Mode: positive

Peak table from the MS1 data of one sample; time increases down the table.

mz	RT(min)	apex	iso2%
367.175	14.46	3.4e1	-
502.192	14.46	2.1e1	-
636.606	14.46	1.5e1	-
571.433	14.46	1.5e1	-
480.422	14.46	1.5e1	-
483.248	14.47	5.3e1	-
987.425	14.47	3.3e1	-
352.303	14.47	2.8e1	-
484.240	14.47	2.0e1	-
947.430	14.47	1.6e1	-
506.233	14.48	7.3e1	-
989.435	14.48	1.8e1	-
271.082	14.49	5.7e1	-
503.190	14.49	1.6e1	-
578.154	14.49	3.4e1	-
685.090	14.49	2.0e1	-
1021.378	14.50	3.1e1	-
115.968	14.50	2.4e1	-
110.023	14.50	1.7e1	-
291.604	14.51	2.6e1	-
604.548	14.51	1.6e1	-
245.873	14.52	1.6e1	-
965.464	14.53	6.7e1	-
540.156	14.53	6.5e1	-
527.203	14.53	2.6e1	-
1022.390	14.53	2.2e1	-
510.468	14.53	2.0e1	-
314.263	14.54	3.5e1	-
140.994	14.54	3.4e1	-
271.585	14.55	2.7e1	-
763.400	14.55	2.2e1	-
158.963	14.55	1.6e1	-
511.190	14.55	3.2e1	-
433.213	14.55	3.2e1	-
989.462	14.55	2.3e1	-
483.246	14.56	6.4e1	-
485.265	14.56	3.9e1	-
270.591	14.56	3.7e1	-
566.535	14.57	2.0e1	-
686.087	14.58	1.8e1	-
532.447	14.58	1.6e1	-
243.881	14.59	4.3e1	-
685.074	14.59	2.2e1	-
468.254	14.59	2.1e1	-
223.984	14.59	2.1e1	-
337.258	14.59	1.9e1	-
511.687	14.59	1.7e1	-
269.087	14.59	1.5e1	-
502.192	14.60	2.4e1	-
543.167	14.60	3.9e1	-
182.962	14.60	3.4e1	-
608.571	14.60	1.9e1	-
494.431	14.60	1.9e1	-
165.991	14.60	1.5e1	-
965.454	14.61	6.5e1	-
141.983	14.61	4.1e1	-
537.160	14.61	3.3e1	-
989.440	14.61	3.1e1	-
613.171	14.61	2.6e1	-
594.556	14.61	2.0e1	-
620.578	14.61	1.8e1	-
257.262	14.62	5.8e1	-
524.495	14.62	1.9e1	-
417.207	14.62	1.8e1	-
468.427	14.62	1.7e1	-
483.243	14.64	7.9e1	-
655.296	14.64	4.2e1	-
578.156	14.64	3.0e1	-
512.194	14.64	2.8e1	-
968.469	14.64	2.4e1	-
449.235	14.65	7.5e1	-
617.374	14.65	2.9e1	-
112.520	14.65	2.7e1	-
518.443	14.65	1.8e1	-
682.318	14.65	7.6e1	-
636.259	14.65	3.5e1	-
142.992	14.65	1.7e1	-
243.873	14.66	4.9e1	-
616.364	14.66	3.3e1	-
367.609	14.66	3.0e1	-
271.590	14.66	1.7e1	-
312.249	14.67	4.7e1	-
530.348	14.67	4.5e1	-
668.300	14.67	3.1e1	-
588.214	14.67	1.9e1	-
115.972	14.67	1.9e1	-
272.088	14.67	1.6e1	-
965.467	14.68	7.9e1	-
685.082	14.68	3.0e1	-
1022.370	14.68	2.1e1	-
625.291	14.68	1.9e1	-
486.273	14.68	1.9e1	-
590.526	14.68	1.4e1	-
554.522	14.68	1.4e1	-
639.085	14.69	3.8e1	-
634.580	14.69	1.9e1	-
634.571	14.70	2.1e1	-
527.192	14.70	2.0e1	-
480.447	14.70	1.6e1	-
968.486	14.71	3.3e1	-
538.511	14.71	3.1e1	-
622.576	14.71	1.5e1	-
271.087	14.71	6.6e1	-
112.520	14.71	3.7e1	-
290.599	14.71	3.7e1	-
727.432	14.71	3.2e1	-
142.990	14.71	1.6e1	-
540.166	14.72	5.9e1	-
312.252	14.72	4.3e1	-
506.445	14.72	3.1e1	-
468.250	14.72	3.0e1	-
337.262	14.72	1.9e1	-
538.157	14.72	1.7e1	-
610.590	14.72	1.4e1	-
485.255	14.73	6.1e1	-
564.505	14.73	3.0e1	-
508.457	14.73	2.9e1	-
141.963	14.73	2.0e1	-
965.453	14.74	6.3e1	-
486.248	14.74	1.4e1	-
449.243	14.75	7.7e1	-
433.212	14.75	4.1e1	-
1025.386	14.75	2.7e1	-
615.368	14.75	2.4e1	-
568.532	14.75	2.0e1	-
624.595	14.75	1.7e1	-
987.439	14.76	4.8e1	-
496.463	14.76	2.2e1	-
271.590	14.76	1.9e1	-
143.963	14.76	6.5e1	-
1023.378	14.76	4.4e1	-
564.495	14.76	1.5e1	-
967.462	14.77	5.3e1	-
673.373	14.77	2.8e1	-
510.461	14.77	2.5e1	-
512.192	14.77	2.5e1	-
354.319	14.78	3.3e1	-
968.484	14.78	2.8e1	-
562.494	14.78	2.6e1	-
376.309	14.78	2.1e1	-
498.471	14.78	2.0e1	-
609.584	14.78	1.9e1	-
618.558	14.78	1.7e1	-
314.269	14.79	7.2e1	-
540.159	14.79	6.5e1	-
1021.377	14.79	3.8e1	-
578.521	14.80	2.8e1	-
354.325	14.80	2.8e1	-
578.150	14.80	2.4e1	-
284.902	14.80	2.4e1	-
576.510	14.80	2.2e1	-
468.430	14.80	1.9e1	-
618.558	14.80	1.7e1	-
873.436	14.81	4.4e1	-
542.160	14.81	4.3e1	-
967.480	14.81	3.7e1	-
590.513	14.81	1.7e1	-
686.102	14.81	1.5e1	-
485.262	14.82	6.3e1	-
641.084	14.82	3.3e1	-
312.252	14.82	3.2e1	-
687.089	14.82	2.4e1	-
630.551	14.82	2.1e1	-
544.174	14.82	2.0e1	-
647.580	14.82	1.6e1	-
552.510	14.82	3.2e1	-
646.588	14.82	2.5e1	-
639.075	14.83	3.8e1	-
622.588	14.83	2.4e1	-
636.589	14.83	2.3e1	-
337.269	14.83	1.6e1	-
449.237	14.84	6.9e1	-
270.587	14.84	2.5e1	-
223.983	14.84	2.1e1	-
660.593	14.84	1.7e1	-
607.145	14.84	1.7e1	-
141.983	14.85	4.2e1	-
144.981	14.85	2.7e1	-
632.564	14.85	2.0e1	-
684.103	14.85	1.4e1	-
494.440	14.86	2.5e1	-
572.461	14.86	1.9e1	-
595.572	14.86	1.5e1	-
283.275	14.87	7.8e1	-
239.235	14.87	1.6e1	-
534.473	14.87	2.8e1	-
644.546	14.87	1.8e1	-
541.525	14.87	1.5e1	-
539.505	14.88	1.5e1	-
599.360	14.88	1.5e1	-
485.257	14.89	7.1e1	-
506.223	14.89	6.9e1	-
141.988	14.89	6.4e1	-
543.166	14.89	5.2e1	-
271.088	14.89	4.8e1	-
634.581	14.89	3.1e1	-
767.402	14.89	3.0e1	-
590.525	14.89	2.6e1	-
520.457	14.89	2.6e1	-
687.079	14.89	2.3e1	-
